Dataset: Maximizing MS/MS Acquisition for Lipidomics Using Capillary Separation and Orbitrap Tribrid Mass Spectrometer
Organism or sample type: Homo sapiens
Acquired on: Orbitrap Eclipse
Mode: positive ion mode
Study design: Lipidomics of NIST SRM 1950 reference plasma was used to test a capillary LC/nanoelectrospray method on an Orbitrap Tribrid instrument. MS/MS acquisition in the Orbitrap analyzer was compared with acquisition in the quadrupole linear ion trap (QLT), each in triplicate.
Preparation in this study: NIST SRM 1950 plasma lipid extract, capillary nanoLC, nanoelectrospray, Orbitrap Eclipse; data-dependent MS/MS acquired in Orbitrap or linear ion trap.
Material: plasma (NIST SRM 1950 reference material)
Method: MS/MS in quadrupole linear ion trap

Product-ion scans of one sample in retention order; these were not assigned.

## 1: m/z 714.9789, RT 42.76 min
- +++ (over 25%): 425.771,383.745,509.937,577.931,467.762,605.104,355.826,513.850,440.760,541.853,398.743,482.750
- ++ (5 to 25%): 563.869,382.823,399.963,424.689,439.936,481.915

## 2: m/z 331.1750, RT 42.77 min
- +++ (over 25%): 99.135
- ++ (5 to 25%): 228.989,271.176,95.035,57.001,108.047,71.099,313.262,54.917,81.030,91.084,116.937,270.747,257.240,121.113,177.075,109.046
- + (up to 5%): 91.945

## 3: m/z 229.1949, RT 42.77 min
- +++ (over 25%): 100.059,69.092
- ++ (5 to 25%): 88.006,114.094,115.036,54.984,173.094,95.034,83.074,108.123,105.006,145.032,150.942,133.123,109.123
- + (up to 5%): 56.964,159.047,97.092

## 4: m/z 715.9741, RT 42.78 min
- +++ (over 25%): 510.916,426.826,384.758,468.852,578.928,606.043,514.840,441.751,542.928,356.746,483.870,399.770
- ++ (5 to 25%): 592.020,400.740,564.829,521.949,563.899,472.842

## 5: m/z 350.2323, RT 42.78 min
- +++ (over 25%): 294.093,171.088,252.118,133.068,99.033,74.031,206.120
- ++ (5 to 25%): 164.001,209.187,161.114,148.062,147.134,224.132,166.888,234.097,56.975,58.976,333.270

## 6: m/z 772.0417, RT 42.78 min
- +++ (over 25%): 238.984,221.115,225.146,295.127,148.992,299.028,224.773,184.059,167.041,369.098
- ++ (5 to 25%): 313.147,506.967,711.895,538.960,227.046,522.981,355.071,601.876

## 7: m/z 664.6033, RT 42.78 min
- +++ (over 25%): 496.321,552.312,495.339,608.471,513.827
- ++ (5 to 25%): 622.911,540.830,369.375,456.697,551.295,541.201,414.901,440.250,499.014,439.289,471.758,429.528,527.862

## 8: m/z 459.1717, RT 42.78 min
- +++ (over 25%): 224.953,226.065,383.326,148.961,158.972,299.982,239.020,239.998,166.921,222.074,168.012,90.944,221.068,119.108,299.164,150.015,227.046
- ++ (5 to 25%): 281.084

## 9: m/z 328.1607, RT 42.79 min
- +++ (over 25%): 239.047,221.165
- ++ (5 to 25%): 99.074,224.822,225.124,56.918,73.023,230.037,90.990,220.797,252.091,234.046
- + (up to 5%): 293.010,153.862

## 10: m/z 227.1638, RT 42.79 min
- +++ (over 25%): 54.962,83.101
- ++ (5 to 25%): 73.030,100.122
- + (up to 5%): 209.103,69.031

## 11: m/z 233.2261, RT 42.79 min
- +++ (over 25%): 56.997,177.079,107.100,121.157,215.191,135.068,205.093,190.996,149.007,58.963,68.997,95.115,119.095,104.849,81.048,173.157
- ++ (5 to 25%): 83.063,133.090

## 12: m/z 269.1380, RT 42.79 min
- +++ (over 25%): 99.046,100.008,56.986,54.915,158.164
- ++ (5 to 25%): 228.138,69.027,196.085,70.102,88.074,200.010,80.955,97.048,83.016,182.080,171.047,109.100,183.938

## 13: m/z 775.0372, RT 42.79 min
- +++ (over 25%): 315.305,314.260,509.934
- ++ (5 to 25%): 467.878,425.740,541.883,715.058,514.009,577.908,604.924,102.138,440.917,184.065,540.952,482.818
- + (up to 5%): 526.068,551.917,605.323

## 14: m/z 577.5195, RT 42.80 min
- +++ (over 25%): 577.528
- ++ (5 to 25%): 95.080,81.042,83.117,109.084,97.064,265.309,71.041,239.298,69.032,121.112,66.994,135.077,123.145
- + (up to 5%): 111.126,247.254,149.065,137.085

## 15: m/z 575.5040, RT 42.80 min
- +++ (over 25%): 95.078,80.992,109.107,83.094,67.059,97.063,123.074,71.009,263.231,121.111,69.035,239.196,313.245
- ++ (5 to 25%): 135.137,137.105,111.084,149.089,93.060

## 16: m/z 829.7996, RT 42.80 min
- +++ (over 25%): 572.585,571.614,524.490,525.538
- ++ (5 to 25%): 183.982,570.753,648.552,570.391,523.513,272.216,355.134,71.043
- + (up to 5%): 123.141,524.974,273.286,299.225

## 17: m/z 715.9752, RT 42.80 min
- +++ (over 25%): 511.973,427.784,385.741,469.794,579.973,357.761,468.798,522.895
- ++ (5 to 25%): 607.096,543.804,356.717,426.659,399.743,484.760,564.951,442.690,441.834,510.849

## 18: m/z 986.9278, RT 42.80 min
- +++ (over 25%): 338.306,369.292,102.085,321.300
- ++ (5 to 25%): 103.029,175.087,422.701,97.053,134.995,325.926,833.813,177.142,617.574,259.264,457.798,191.074,235.229,655.597

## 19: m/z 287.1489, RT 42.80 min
- +++ (over 25%): 99.057,69.036,161.054,81.063,135.049,147.076,133.077,95.004,111.130,175.027,119.072,121.051,107.037,149.027,56.961,123.069,93.041,231.123

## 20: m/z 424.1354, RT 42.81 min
- +++ (over 25%): 99.108,353.864
- ++ (5 to 25%): 56.978,382.165,378.093,133.082,105.026,360.398,84.967,351.888,201.814,381.364,89.065,355.111,176.940
- + (up to 5%): 102.116,239.038,58.971

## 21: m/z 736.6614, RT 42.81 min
- +++ (over 25%): 88.048,74.002,184.105
- ++ (5 to 25%): 658.939,185.141,551.293,384.761,552.844,525.831,100.058,537.839,185.950,426.855,718.528,468.747,619.843,495.414,449.548

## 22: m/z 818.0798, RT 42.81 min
- +++ (over 25%): 184.127
- ++ (5 to 25%): 552.996,185.105,510.989,385.010,526.732,758.783,354.965,496.507,313.061,185.950,299.192,525.515,730.247,800.505,558.636,381.110,523.666

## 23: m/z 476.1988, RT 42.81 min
- +++ (over 25%): 142.042,372.099,300.021,222.994,227.089,225.022,299.031,240.966,149.014,226.079,240.089,238.957,224.101,297.140,222.130,301.000,221.156,167.009

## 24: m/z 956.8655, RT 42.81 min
- +++ (over 25%): 956.871,80.975,82.922
- ++ (5 to 25%): 605.673,102.062,467.069,634.733,886.663,135.056,656.445,582.677,659.611,672.582,373.831,585.007,293.143,591.450,93.880

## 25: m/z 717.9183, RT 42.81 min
- +++ (over 25%): 369.424
- ++ (5 to 25%): 184.051,161.162,233.213,147.049,135.062,109.071,123.166,243.167,149.136,609.023,510.974,659.144,553.046
- + (up to 5%): 175.069,471.735,189.189,384.948

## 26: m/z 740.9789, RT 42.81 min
- +++ (over 25%): 184.080,508.983,451.847,618.009,535.886
- ++ (5 to 25%): 523.524,556.881,467.431,493.704,184.899,444.797,466.912,662.891,430.793,465.799,699.084,723.137,467.825

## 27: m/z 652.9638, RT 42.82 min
- +++ (over 25%): 553.997,511.883,469.795,526.885,427.823,484.808
- ++ (5 to 25%): 442.929,586.002,385.989,384.797,357.673,400.861,515.876,401.858,468.766,486.055,81.089,427.033

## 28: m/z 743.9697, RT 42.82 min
- +++ (over 25%): 620.956,538.908,511.859,412.878,496.967,469.744,454.826
- ++ (5 to 25%): 525.871,184.051,455.182,399.838,701.951,454.511,470.346,441.773,384.651,185.079,561.545

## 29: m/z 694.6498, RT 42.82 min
- +++ (over 25%): 553.001,510.842,370.372,584.937,384.788
- ++ (5 to 25%): 426.835,468.859,525.812,371.459,483.868,694.640,369.385,526.215,399.680,371.043,557.898,401.004,635.056

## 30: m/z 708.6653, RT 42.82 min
- +++ (over 25%): 690.816,521.977,571.579,185.060,691.632,440.829,473.669,101.939,467.282,427.847,156.129,264.949,183.871,426.501,525.207,551.356,410.281,663.719

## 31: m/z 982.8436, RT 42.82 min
- +++ (over 25%): 100.105,577.456,102.031,621.483,239.070
- ++ (5 to 25%): 269.249,285.039,86.023,864.849,270.192,822.603,83.056,728.533,146.875,521.033,820.541,103.044,299.052

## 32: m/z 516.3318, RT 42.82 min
- +++ (over 25%): 119.061,327.242,355.300,87.995,85.069
- ++ (5 to 25%): 281.082,415.268,451.828,74.085,126.991,414.662,412.140,112.980,380.212,498.056,404.304,135.027,162.907

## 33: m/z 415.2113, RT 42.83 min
- +++ (over 25%): 119.053,120.048
- ++ (5 to 25%): 146.945,90.984,345.984,74.034,128.946,151.004,216.217,202.115
- + (up to 5%): 88.090,273.273

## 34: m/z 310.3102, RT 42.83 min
- +++ (over 25%): 101.022,59.022,57.030,97.022
- ++ (5 to 25%): 69.051,149.150,123.052,181.057,80.957,83.057,265.267,59.916,293.096,95.036,250.080,135.096,107.035,275.337

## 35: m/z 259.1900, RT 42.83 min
- +++ (over 25%): 147.105,133.069,122.966,95.019,105.042,161.067,56.916,189.080,107.072,174.958,109.079,54.952,203.133
- ++ (5 to 25%): 148.935,111.046,83.095,81.022,68.965

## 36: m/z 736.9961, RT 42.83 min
- +++ (over 25%): 659.005,553.014,426.788,74.065,525.947
- ++ (5 to 25%): 483.131,468.948,619.864,510.789,538.035,384.717,616.752,511.111,620.255,584.887,441.865,495.815,553.828

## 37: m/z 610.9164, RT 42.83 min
- +++ (over 25%): 356.092,355.053,284.959,510.780
- ++ (5 to 25%): 426.874,468.905,286.006,91.029,221.026,378.969,298.866,610.925,484.088,299.878,239.121,514.718,592.648,419.018

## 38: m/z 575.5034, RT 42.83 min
- +++ (over 25%): 95.080,80.950,109.093,83.051,66.932,123.108,71.032,69.028,85.084,97.075,111.099
- ++ (5 to 25%): 137.102,264.206,121.102,263.216,133.034,202.118,476.393

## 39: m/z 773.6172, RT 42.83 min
- +++ (over 25%): 183.929
- ++ (5 to 25%): 508.925,512.786,125.100,714.034,224.996,540.798,185.052
- + (up to 5%): 239.038,221.096

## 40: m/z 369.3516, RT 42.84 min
- +++ (over 25%): 129.111,111.035,147.077,284.968,101.044,357.727,91.051,73.049
- ++ (5 to 25%): 71.099,149.015,355.081,56.982,301.031,148.052,162.067,166.998,151.007,161.103

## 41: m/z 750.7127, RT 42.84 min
- +++ (over 25%): 102.100,88.116
- ++ (5 to 25%): 750.723,626.730,483.920,184.155
- + (up to 5%): 361.368

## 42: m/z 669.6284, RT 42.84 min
- +++ (over 25%): 371.313,370.336,669.627,372.265
- ++ (5 to 25%): 301.182,146.997,162.175,369.678,121.156,369.294,132.917,150.098,259.145,163.104,148.044,161.097,109.127,95.064

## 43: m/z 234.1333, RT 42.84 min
- +++ (over 25%): 217.084,173.048,154.991,110.996
- ++ (5 to 25%): 83.034,89.082,101.029,129.006,146.976,54.961,178.060,199.203,121.930,163.994,114.980,71.036,192.068,57.920

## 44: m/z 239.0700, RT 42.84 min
- +++ (over 25%): 221.082,90.989,73.007,44.907,89.007,56.998,105.082
- ++ (5 to 25%): 123.061,95.042,133.069,83.033,81.038,165.040,162.983,109.129,197.134,97.069,54.939

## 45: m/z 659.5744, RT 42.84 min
- +++ (over 25%): 659.576,291.221
- ++ (5 to 25%): 535.916,466.840,617.793,494.019,508.760,369.184,522.961,451.832
- + (up to 5%): 541.834,123.099,109.065,509.325,511.901,147.166,424.758,161.165

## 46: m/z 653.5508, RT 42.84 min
- +++ (over 25%): 95.092,81.023,121.122,66.944,97.104,93.064,83.043,135.026,109.090,203.178,105.079,91.052,119.096,265.243,79.043,69.037,133.045,339.221

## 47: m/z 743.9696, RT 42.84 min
- +++ (over 25%): 540.915,286.231,622.880,183.972,471.690,513.805,429.689,414.777,498.937
- ++ (5 to 25%): 386.746,580.944,413.722,457.038,466.785,512.852,623.342,573.060,512.174

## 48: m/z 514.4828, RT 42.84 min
- +++ (over 25%): 88.083
- ++ (5 to 25%): 356.934,100.101,398.802,426.838,385.331
- + (up to 5%): 370.845,71.059

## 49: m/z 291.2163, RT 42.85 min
- +++ (over 25%): 121.052,197.096,56.931,105.072
- ++ (5 to 25%): 123.062,95.093,58.909,85.045,243.215,273.214,68.975,137.115,135.092,115.107,190.945,109.115,83.018,174.882

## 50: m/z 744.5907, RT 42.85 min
- +++ (over 25%): 184.018
- ++ (5 to 25%): 603.614,539.731,512.774,497.747
- + (up to 5%): 622.037,511.998,455.703

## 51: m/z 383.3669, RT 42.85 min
- +++ (over 25%): 225.053,221.085,239.033,357.765,99.032
- ++ (5 to 25%): 148.999,298.984,91.033,226.969,73.041,166.991,295.113
- + (up to 5%): 367.232,313.013

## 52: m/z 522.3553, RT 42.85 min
- +++ (over 25%): 184.130,104.142
- ++ (5 to 25%): 504.284,86.088,358.915,446.981

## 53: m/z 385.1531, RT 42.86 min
- +++ (over 25%): 227.087,225.058,358.666,241.044,223.078
- ++ (5 to 25%): 149.012,166.982,73.037,90.977,150.994,299.101,221.076,240.154,301.336,228.860,297.179,300.876,238.801

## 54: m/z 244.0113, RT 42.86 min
- +++ (over 25%): 83.051,54.931
- ++ (5 to 25%): 72.972,159.958,215.978,180.155,162.094,226.048,131.980,112.030,184.037,198.123,141.134,56.963,149.183,95.088,121.032,97.065

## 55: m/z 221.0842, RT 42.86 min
- +++ (over 25%): 149.023
- ++ (5 to 25%): 90.983,73.074,93.021,74.994,209.075,177.084,56.971,121.010

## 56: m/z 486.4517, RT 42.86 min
- +++ (over 25%): 59.930
- ++ (5 to 25%): 102.142,88.086,402.745,58.913,356.685,286.199,374.737
- + (up to 5%): 386.947,358.823,86.893

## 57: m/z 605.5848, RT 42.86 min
- +++ (over 25%): 299.327,346.292,570.565,95.128,83.071,81.115,97.088
- ++ (5 to 25%): 109.082,68.941,111.078,265.278,85.015,264.313,135.116,70.973,66.960,266.204,121.138

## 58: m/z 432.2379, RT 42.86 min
- +++ (over 25%): 119.085,135.109
- ++ (5 to 25%): 68.898,129.034,98.961,361.904,415.145
- + (up to 5%): 148.992,133.055

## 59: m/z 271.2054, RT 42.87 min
- +++ (over 25%): 56.941,146.957,109.087,229.189,253.178,95.044,80.923,54.964,142.068,215.184,70.990,159.013,99.015,97.031,83.042,211.247,123.125,135.170

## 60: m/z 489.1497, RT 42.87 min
- +++ (over 25%): 105.063,471.321,123.040,411.038,74.027,418.873,419.270
- ++ (5 to 25%): 401.399,411.417,401.015,119.044,326.662,377.220,411.781,358.855,400.661,162.966,433.116

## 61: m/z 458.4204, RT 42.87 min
- +++ (over 25%): 127.005,308.325,203.196,181.087
- ++ (5 to 25%): 199.185,74.064,88.086,153.144,71.063,185.087,315.198,341.261,201.992,406.160,416.684,109.085,97.130,357.737

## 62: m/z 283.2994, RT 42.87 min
- +++ (over 25%): 142.085,88.061
- ++ (5 to 25%): 54.930
- + (up to 5%): 56.967

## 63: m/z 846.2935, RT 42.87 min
- +++ (over 25%): 239.041,225.101,549.520,575.415,573.474,220.894,298.938,601.544,294.943
- ++ (5 to 25%): 166.986,547.537,368.943,299.298,284.983,184.038,81.074,247.250,621.772

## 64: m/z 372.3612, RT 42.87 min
- +++ (over 25%): 129.031,111.112,358.672,285.946,101.114,91.040,72.958,147.066,112.040,356.034,130.045,284.968,56.943,71.044
- ++ (5 to 25%): 148.074,74.002,148.994,267.123

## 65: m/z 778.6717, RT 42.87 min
- +++ (over 25%): 142.027,184.003,654.769,387.354,270.965,504.505
- ++ (5 to 25%): 95.131,595.710,384.940,514.058,147.022,664.405,130.018,581.877,637.645,595.357,521.444,719.463

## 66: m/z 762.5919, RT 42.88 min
- +++ (over 25%): 183.983,185.085
- ++ (5 to 25%): 186.060

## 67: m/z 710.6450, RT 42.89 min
- +++ (over 25%): 73.977
- ++ (5 to 25%): 97.105,591.546,437.391,173.076,581.215,121.103,533.340,411.282,423.518,95.070,83.017,692.422
- + (up to 5%): 569.397,598.704,568.961,163.081,392.132

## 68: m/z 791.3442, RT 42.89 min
- +++ (over 25%): 183.991,315.310
- ++ (5 to 25%): 775.366,314.272,185.054,86.058,651.460
- + (up to 5%): 493.456,521.447

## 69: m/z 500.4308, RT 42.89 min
- +++ (over 25%): 74.044
- ++ (5 to 25%): 102.098,203.178,444.200,58.944
- + (up to 5%): 306.280

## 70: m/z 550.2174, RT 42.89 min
- +++ (over 25%): 384.835,426.827,468.822,356.812
- ++ (5 to 25%): 510.887,240.038,222.080,223.029,241.084

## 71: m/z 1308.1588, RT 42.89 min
- +++ (over 25%): 671.677,671.283
- ++ (5 to 25%): 303.198,363.331,651.447,1142.138,450.891,809.274,263.138,792.675,888.079,1170.458,512.397,432.108,772.597,659.860,788.251,297.158

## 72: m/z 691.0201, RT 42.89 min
- +++ (over 25%): 369.304,548.932,521.990,580.844,506.776,422.828
- ++ (5 to 25%): 147.052,464.768,630.933,356.892,243.185,215.190,121.003,94.999,649.055,480.906,135.096,469.986

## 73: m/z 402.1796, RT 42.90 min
- +++ (over 25%): 98.995,225.941,296.074,225.036,240.068,222.055,239.038,300.091,221.030
- ++ (5 to 25%): 149.116,171.190,100.029,314.061,299.159,167.058,149.909,91.062,72.954

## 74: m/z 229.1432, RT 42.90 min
- +++ (over 25%): 100.059
- ++ (5 to 25%): 69.012,114.100,88.080,55.058,95.089,115.129,56.940,150.960,108.057,173.008,83.111,147.105,93.103,100.864
- + (up to 5%): 105.046,73.046
